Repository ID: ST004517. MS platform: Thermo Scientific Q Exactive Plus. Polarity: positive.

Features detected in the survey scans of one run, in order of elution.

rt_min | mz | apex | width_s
11.19 | 474.271 | 6.5e5 | 5
11.19 | 481.936 | 5.9e5 | 6
11.19 | 534.674 | 5.7e5 | 2
11.19 | 627.987 | 5.7e5 | 2
11.19 | 624.782 | 5.6e5 | 3
11.21 | 542.179 | 1.4e6 | 4
11.21 | 647.008 | 1.1e6 | 3
11.21 | 647.209 | 1.1e6 | 3
11.21 | 623.389 | 9.6e5 | 4
11.21 | 542.012 | 9.0e5 | 3
11.21 | 453.230 | 7.9e5 | 3
11.21 | 623.188 | 7.5e5 | 4
11.21 | 312.217 | 7.5e5 | 3
11.21 | 646.807 | 6.6e5 | 2
11.22 | 572.339 | 3.2e6 | 4
11.22 | 513.638 | 2.1e6 | 4
11.22 | 549.517 | 1.2e6 | 4
11.22 | 566.664 | 1.2e6 | 4
11.22 | 560.988 | 1.0e6 | 4
11.22 | 655.814 | 1.0e6 | 2
11.22 | 555.312 | 9.7e5 | 3
11.22 | 549.350 | 9.7e5 | 2
11.22 | 502.287 | 8.4e5 | 5
11.22 | 656.014 | 8.3e5 | 2
11.22 | 613.133 | 7.2e5 | 4
11.22 | 488.947 | 6.9e5 | 6
11.22 | 632.194 | 6.6e5 | 4
11.22 | 508.296 | 6.3e5 | 3
11.22 | 612.882 | 6.2e5 | 3
11.22 | 632.395 | 5.4e5 | 3
11.23 | 556.855 | 1.2e6 | 4
11.23 | 556.688 | 7.9e5 | 3
11.23 | 624.139 | 6.9e5 | 3
11.23 | 640.999 | 6.9e5 | 3
11.23 | 539.995 | 5.3e5 | 3
11.23 | 468.213 | 5.3e5 | 5
11.25 | 587.015 | 2.8e6 | 4
11.25 | 469.352 | 1.9e6 | 3
11.25 | 564.193 | 1.4e6 | 2
11.25 | 575.664 | 9.6e5 | 4
11.25 | 564.025 | 8.7e5 | 3
11.25 | 569.988 | 7.8e5 | 4
11.25 | 649.804 | 6.3e5 | 3
11.25 | 673.424 | 5.4e5 | 3
11.26 | 528.313 | 1.9e6 | 4
11.26 | 571.530 | 1.3e6 | 4
11.26 | 581.339 | 1.1e6 | 4
11.26 | 503.622 | 8.7e5 | 6
11.26 | 516.962 | 8.2e5 | 5
11.26 | 571.363 | 8.0e5 | 3
11.26 | 522.638 | 7.7e5 | 4
11.26 | 635.397 | 5.8e5 | 5
11.27 | 601.690 | 3.2e6 | 4
11.27 | 442.337 | 2.9e6 | 11
11.27 | 578.868 | 1.3e6 | 2
11.27 | 590.339 | 1.0e6 | 4
11.27 | 596.015 | 9.9e5 | 4
11.27 | 578.700 | 8.9e5 | 2
11.27 | 584.664 | 8.0e5 | 4
11.27 | 576.030 | 6.4e5 | 2
11.27 | 559.185 | 5.6e5 | 3
11.29 | 407.279 | 2.6e6 | 3
11.29 | 408.311 | 2.3e6 | 4
11.29 | 424.305 | 2.2e6 | 3
11.29 | 542.988 | 2.1e6 | 4
11.29 | 506.278 | 1.8e6 | 4
11.29 | 371.258 | 1.5e6 | 4
11.29 | 586.373 | 1.3e6 | 3
11.29 | 586.205 | 1.2e6 | 3
11.29 | 537.313 | 1.1e6 | 4
11.29 | 518.298 | 8.9e5 | 4
11.29 | 531.638 | 8.8e5 | 4
11.29 | 586.038 | 7.2e5 | 3
11.30 | 616.365 | 3.2e6 | 3
11.30 | 557.664 | 2.0e6 | 4
11.30 | 600.881 | 1.4e6 | 2
11.30 | 593.710 | 1.3e6 | 3
11.30 | 601.048 | 1.3e6 | 2
11.30 | 593.543 | 1.3e6 | 3
11.30 | 605.014 | 1.2e6 | 3
11.30 | 610.690 | 1.1e6 | 3
11.30 | 546.313 | 8.0e5 | 4
11.30 | 599.338 | 7.5e5 | 3
11.30 | 540.637 | 6.9e5 | 4
11.30 | 593.375 | 6.4e5 | 3
11.31 | 631.040 | 2.8e6 | 4
11.31 | 357.279 | 2.6e6 | 3
11.31 | 259.097 | 2.3e6 | 4
11.31 | 608.218 | 1.3e6 | 3
11.31 | 608.386 | 1.2e6 | 3
11.31 | 615.556 | 1.1e6 | 3
11.31 | 532.973 | 8.9e5 | 5
11.31 | 551.988 | 8.6e5 | 4
11.31 | 605.548 | 6.2e5 | 2
11.33 | 295.227 | 2.3e6 | 4
11.33 | 572.339 | 2.2e6 | 3
11.33 | 195.138 | 2.0e6 | 3
11.33 | 353.230 | 1.8e6 | 4
11.33 | 213.149 | 1.4e6 | 3
11.33 | 625.365 | 1.1e6 | 3
11.33 | 622.894 | 9.4e5 | 3
11.33 | 560.989 | 8.4e5 | 4
11.33 | 566.664 | 8.3e5 | 4
11.33 | 614.015 | 8.2e5 | 3
11.33 | 619.690 | 7.7e5 | 4
11.33 | 555.647 | 5.8e5 | 4
11.33 | 149.133 | 5.6e5 | 3
11.34 | 426.322 | 3.5e6 | 3
11.34 | 645.716 | 2.8e6 | 3
11.34 | 547.648 | 1.0e6 | 6
11.34 | 630.231 | 9.2e5 | 3
11.34 | 640.041 | 8.6e5 | 3
11.34 | 634.365 | 7.7e5 | 4
11.34 | 628.690 | 6.5e5 | 3
11.34 | 456.317 | 6.2e5 | 10
11.34 | 403.102 | 6.0e5 | 3
11.35 | 660.391 | 2.7e6 | 4
11.35 | 587.015 | 1.9e6 | 4
11.35 | 654.716 | 9.8e5 | 3
11.35 | 562.324 | 9.7e5 | 5
11.35 | 581.339 | 8.6e5 | 4
11.35 | 573.361 | 7.7e5 | 2
11.35 | 643.364 | 6.8e5 | 3
11.35 | 575.999 | 6.5e5 | 4
11.35 | 649.040 | 6.4e5 | 4
11.37 | 538.337 | 3.4e6 | 3
11.37 | 675.067 | 2.0e6 | 4
11.37 | 368.264 | 9.1e5 | 8
11.37 | 590.675 | 7.4e5 | 3
11.37 | 663.716 | 6.5e5 | 3
11.37 | 568.076 | 5.4e5 | 3
11.38 | 395.290 | 3.3e6 | 5
11.38 | 576.999 | 9.7e5 | 6
11.38 | 617.034 | 8.4e5 | 4
11.38 | 580.657 | 6.7e5 | 5
11.38 | 669.391 | 6.0e5 | 3
11.39 | 689.742 | 1.8e6 | 3
11.39 | 591.674 | 1.1e6 | 6
11.39 | 684.067 | 5.9e5 | 3
11.39 | 678.726 | 5.2e5 | 3
11.41 | 704.417 | 1.8e6 | 3
11.41 | 379.295 | 1.2e6 | 3
11.41 | 606.350 | 1.1e6 | 9
11.41 | 665.051 | 9.1e5 | 8
11.41 | 417.264 | 6.2e5 | 3
11.41 | 698.742 | 5.6e5 | 3
11.42 | 469.110 | 3.3e6 | 4
11.42 | 607.312 | 2.8e6 | 4
11.42 | 554.835 | 1.6e6 | 7
11.42 | 719.093 | 1.2e6 | 4
11.42 | 237.076 | 1.2e6 | 4
11.42 | 304.160 | 1.2e6 | 4
11.42 | 621.025 | 1.1e6 | 9
11.42 | 679.727 | 7.5e5 | 7
11.42 | 538.060 | 6.3e5 | 6
11.42 | 488.796 | 6.0e5 | 4
11.42 | 385.091 | 5.9e5 | 3
11.42 | 555.587 | 5.8e5 | 2
11.43 | 566.093 | 1.9e6 | 7
11.43 | 566.343 | 1.2e6 | 6
11.43 | 510.809 | 1.2e6 | 4
11.43 | 511.060 | 1.1e6 | 4
11.43 | 500.054 | 9.0e5 | 3
11.43 | 635.700 | 8.8e5 | 8
11.43 | 733.768 | 8.6e5 | 4
11.43 | 694.401 | 7.4e5 | 7
11.43 | 748.444 | 7.1e5 | 5
11.43 | 553.072 | 6.8e5 | 6
11.43 | 549.066 | 6.3e5 | 6
11.43 | 542.316 | 6.1e5 | 6
11.43 | 537.808 | 5.5e5 | 6
11.45 | 510.342 | 2.6e6 | 2
11.45 | 577.099 | 2.1e6 | 6
11.45 | 576.848 | 1.8e6 | 6
11.45 | 521.815 | 1.3e6 | 4
11.45 | 522.066 | 1.1e6 | 4
11.45 | 399.322 | 1.1e6 | 3
11.45 | 650.376 | 9.4e5 | 8
11.45 | 560.073 | 8.2e5 | 3
11.45 | 564.329 | 7.5e5 | 5
11.45 | 568.586 | 6.9e5 | 6
11.45 | 564.079 | 6.5e5 | 6
11.45 | 559.822 | 6.2e5 | 6
11.45 | 577.601 | 6.0e5 | 6
11.45 | 509.046 | 6.0e5 | 4
11.45 | 763.120 | 6.0e5 | 3
11.45 | 548.815 | 5.6e5 | 6
11.45 | 709.077 | 5.5e5 | 6
11.45 | 509.296 | 5.5e5 | 3
11.46 | 588.106 | 2.3e6 | 6
11.46 | 587.855 | 1.5e6 | 6
11.46 | 533.073 | 1.5e6 | 3
11.46 | 532.822 | 1.3e6 | 5
11.46 | 258.161 | 9.1e5 | 6
11.46 | 582.086 | 8.1e5 | 5
11.46 | 588.607 | 7.6e5 | 5
11.46 | 571.079 | 7.6e5 | 5
11.46 | 575.086 | 7.3e5 | 6
11.46 | 583.849 | 6.7e5 | 6
11.46 | 572.843 | 6.4e5 | 6
11.46 | 570.828 | 6.2e5 | 6
11.46 | 524.560 | 5.9e5 | 6
11.46 | 520.052 | 5.8e5 | 3
11.46 | 584.100 | 5.6e5 | 5
11.46 | 579.341 | 5.5e5 | 6
11.47 | 610.119 | 2.2e6 | 6
11.47 | 544.080 | 1.9e6 | 3
11.47 | 609.868 | 1.9e6 | 6
11.47 | 599.112 | 1.9e6 | 6
11.47 | 598.861 | 1.8e6 | 6
11.47 | 259.097 | 1.7e6 | 4
11.47 | 543.828 | 1.4e6 | 7
11.47 | 555.337 | 1.2e6 | 7
11.47 | 594.856 | 7.4e5 | 6
11.47 | 610.620 | 7.3e5 | 5
11.47 | 597.348 | 7.3e5 | 4
11.47 | 514.555 | 7.2e5 | 3
11.47 | 539.572 | 7.2e5 | 3
11.47 | 539.823 | 6.9e5 | 6
11.47 | 535.315 | 6.7e5 | 2
11.47 | 605.862 | 6.5e5 | 5
11.47 | 546.322 | 6.2e5 | 7
11.47 | 586.091 | 6.2e5 | 6
11.47 | 526.802 | 6.2e5 | 6
11.47 | 593.092 | 6.1e5 | 6
11.47 | 531.310 | 6.1e5 | 6
11.47 | 597.098 | 6.0e5 | 5
11.47 | 594.605 | 6.0e5 | 6
11.47 | 527.053 | 5.9e5 | 4
11.47 | 586.343 | 5.8e5 | 6
11.47 | 590.599 | 5.7e5 | 5
11.47 | 601.606 | 5.7e5 | 5
11.47 | 581.834 | 5.3e5 | 5
11.47 | 531.059 | 5.2e5 | 2
11.49 | 555.086 | 1.8e6 | 6
11.49 | 621.125 | 1.8e6 | 6
11.49 | 632.132 | 1.7e6 | 5
11.49 | 565.842 | 1.6e6 | 6
11.49 | 620.874 | 1.4e6 | 6
11.49 | 631.881 | 1.2e6 | 5
11.49 | 561.586 | 7.2e5 | 3
11.49 | 525.561 | 6.5e5 | 3
11.49 | 561.836 | 6.5e5 | 6
11.49 | 621.627 | 6.3e5 | 5
11.49 | 608.355 | 6.2e5 | 5
11.49 | 546.573 | 5.9e5 | 6
11.49 | 557.328 | 5.8e5 | 12
11.49 | 553.322 | 5.8e5 | 6
11.49 | 550.578 | 5.7e5 | 6
11.49 | 632.633 | 5.7e5 | 5
11.49 | 557.579 | 5.7e5 | 6
11.49 | 627.875 | 5.7e5 | 5
11.49 | 542.066 | 5.6e5 | 6
11.49 | 608.105 | 5.6e5 | 5
11.49 | 525.310 | 5.4e5 | 5
11.49 | 550.829 | 5.3e5 | 6
11.50 | 643.138 | 1.9e6 | 5
11.50 | 642.887 | 1.3e6 | 5
11.50 | 547.323 | 8.4e5 | 4
11.50 | 536.568 | 7.5e5 | 4
11.50 | 547.574 | 7.1e5 | 5
11.50 | 643.640 | 7.0e5 | 4
11.50 | 536.316 | 6.6e5 | 5
11.50 | 568.335 | 6.2e5 | 5
11.50 | 630.368 | 6.0e5 | 4
11.50 | 572.592 | 6.0e5 | 6
11.50 | 638.881 | 5.8e5 | 5
11.50 | 619.362 | 5.8e5 | 5
11.50 | 614.854 | 5.4e5 | 5
11.50 | 623.619 | 5.4e5 | 5
11.50 | 625.860 | 5.2e5 | 4
11.50 | 615.105 | 5.2e5 | 5
11.51 | 373.274 | 2.7e6 | 4
11.51 | 508.181 | 2.2e6 | 3
11.51 | 491.155 | 1.8e6 | 3
11.51 | 654.145 | 1.5e6 | 4
11.51 | 513.136 | 1.5e6 | 3
11.51 | 665.151 | 1.4e6 | 5
11.51 | 653.894 | 1.2e6 | 5
11.51 | 664.900 | 9.8e5 | 3
11.51 | 558.581 | 8.3e5 | 4
11.51 | 558.330 | 7.1e5 | 6
11.52 | 676.158 | 1.4e6 | 3
11.52 | 687.164 | 1.3e6 | 4
11.52 | 698.171 | 1.1e6 | 3
11.52 | 686.913 | 1.0e6 | 4
11.52 | 440.322 | 9.5e5 | 8
11.52 | 569.337 | 9.3e5 | 6
11.52 | 580.594 | 8.7e5 | 6
11.52 | 675.907 | 8.3e5 | 4
11.52 | 569.588 | 8.0e5 | 6
11.52 | 591.350 | 7.5e5 | 6
11.52 | 580.341 | 7.2e5 | 7
11.52 | 624.368 | 6.6e5 | 6
11.52 | 697.920 | 6.6e5 | 3
11.52 | 624.620 | 6.3e5 | 6
11.52 | 605.611 | 6.2e5 | 6
11.52 | 635.626 | 6.1e5 | 5
11.52 | 603.847 | 5.7e5 | 4
11.52 | 571.350 | 5.5e5 | 7
11.52 | 676.659 | 5.5e5 | 4
11.54 | 303.171 | 1.5e6 | 4
11.54 | 579.754 | 9.8e5 | 4
11.54 | 591.601 | 9.4e5 | 6
11.54 | 602.607 | 8.5e5 | 6
11.54 | 709.177 | 7.7e5 | 4
11.54 | 613.614 | 7.5e5 | 5
11.54 | 613.363 | 7.5e5 | 6
11.54 | 405.263 | 7.4e5 | 5
11.54 | 466.316 | 7.3e5 | 3
11.54 | 602.356 | 7.0e5 | 6
11.54 | 709.429 | 7.0e5 | 2
11.54 | 579.554 | 6.6e5 | 4
11.54 | 720.184 | 6.3e5 | 3
11.54 | 646.633 | 6.0e5 | 5
11.54 | 646.382 | 5.3e5 | 6
11.54 | 668.646 | 5.3e5 | 5
11.55 | 588.560 | 8.4e5 | 5
11.55 | 300.160 | 7.3e5 | 3
11.55 | 562.144 | 7.3e5 | 4
11.55 | 597.366 | 7.2e5 | 4
11.55 | 588.760 | 7.0e5 | 5
11.55 | 544.533 | 6.5e5 | 3
11.55 | 605.970 | 5.9e5 | 4
11.55 | 657.389 | 5.4e5 | 5
11.55 | 535.728 | 5.3e5 | 3
11.55 | 544.734 | 5.2e5 | 4
11.56 | 383.327 | 2.0e6 | 3
11.56 | 570.949 | 1.0e6 | 5
11.56 | 606.170 | 8.1e5 | 4
11.56 | 571.150 | 7.9e5 | 5
11.56 | 614.975 | 7.5e5 | 4
11.56 | 553.339 | 7.4e5 | 4
11.56 | 561.943 | 7.3e5 | 5
11.56 | 623.981 | 6.9e5 | 4
11.56 | 553.539 | 6.4e5 | 4
11.56 | 553.137 | 6.3e5 | 5
11.56 | 562.345 | 6.3e5 | 6
11.56 | 615.176 | 6.1e5 | 4
11.56 | 650.397 | 5.6e5 | 5
11.56 | 632.787 | 5.5e5 | 4
11.58 | 326.233 | 4.6e6 | 3
11.58 | 552.208 | 2.1e6 | 3
11.58 | 557.163 | 1.3e6 | 3
11.58 | 361.092 | 1.1e6 | 3
11.58 | 632.586 | 7.2e5 | 4
11.58 | 667.807 | 6.1e5 | 3
11.58 | 606.371 | 5.5e5 | 6
11.58 | 650.196 | 5.3e5 | 6
11.63 | 596.234 | 2.4e6 | 3
11.63 | 345.061 | 1.1e6 | 3
11.63 | 601.189 | 7.6e5 | 3
11.63 | 288.160 | 5.6e5 | 3
11.63 | 662.407 | 5.4e5 | 3
11.63 | 579.208 | 5.4e5 | 2
11.64 | 260.259 | 1.4e6 | 2
11.67 | 640.261 | 1.4e6 | 4
11.67 | 309.134 | 1.1e6 | 3
11.68 | 269.081 | 1.3e6 | 3
11.68 | 259.169 | 1.1e6 | 4
11.68 | 371.259 | 8.1e5 | 3
11.68 | 389.269 | 5.2e5 | 3
11.71 | 368.189 | 1.4e6 | 3
11.71 | 684.286 | 2.8e6 | 3
11.73 | 728.312 | 2.7e6 | 4
11.75 | 772.339 | 2.3e6 | 4
11.77 | 698.266 | 6.3e5 | 5
11.78 | 335.237 | 3.7e6 | 3
11.78 | 816.365 | 2.6e6 | 3
11.78 | 860.391 | 2.4e6 | 3
11.78 | 835.533 | 2.1e6 | 2
11.78 | 466.316 | 2.1e6 | 2
11.78 | 742.292 | 7.5e5 | 3
11.79 | 904.417 | 1.5e6 | 3
11.81 | 948.443 | 1.0e6 | 3
11.81 | 480.332 | 7.3e5 | 5
11.82 | 359.291 | 1.6e6 | 2
11.82 | 943.526 | 1.3e6 | 2
11.82 | 422.290 | 1.2e6 | 3
11.82 | 439.213 | 1.1e6 | 2
11.82 | 542.290 | 1.1e6 | 3
11.82 | 296.177 | 1.0e6 | 3
11.82 | 387.253 | 9.5e5 | 3
11.82 | 992.470 | 8.0e5 | 3
11.83 | 461.226 | 1.4e6 | 3
11.83 | 1036.496 | 7.1e5 | 2
11.85 | 571.291 | 4.1e6 | 5
11.85 | 549.278 | 2.9e6 | 5
11.85 | 381.311 | 2.7e6 | 5
11.85 | 483.239 | 1.5e6 | 3
11.85 | 562.778 | 1.1e6 | 5
11.85 | 554.264 | 9.2e5 | 4
11.85 | 540.765 | 8.9e5 | 6
11.85 | 532.251 | 7.9e5 | 5
11.85 | 510.238 | 5.6e5 | 5
11.86 | 593.304 | 3.7e6 | 4
11.86 | 615.317 | 3.6e6 | 4
11.86 | 412.291 | 2.3e6 | 6
11.86 | 527.265 | 2.0e6 | 5
11.86 | 505.252 | 1.9e6 | 3
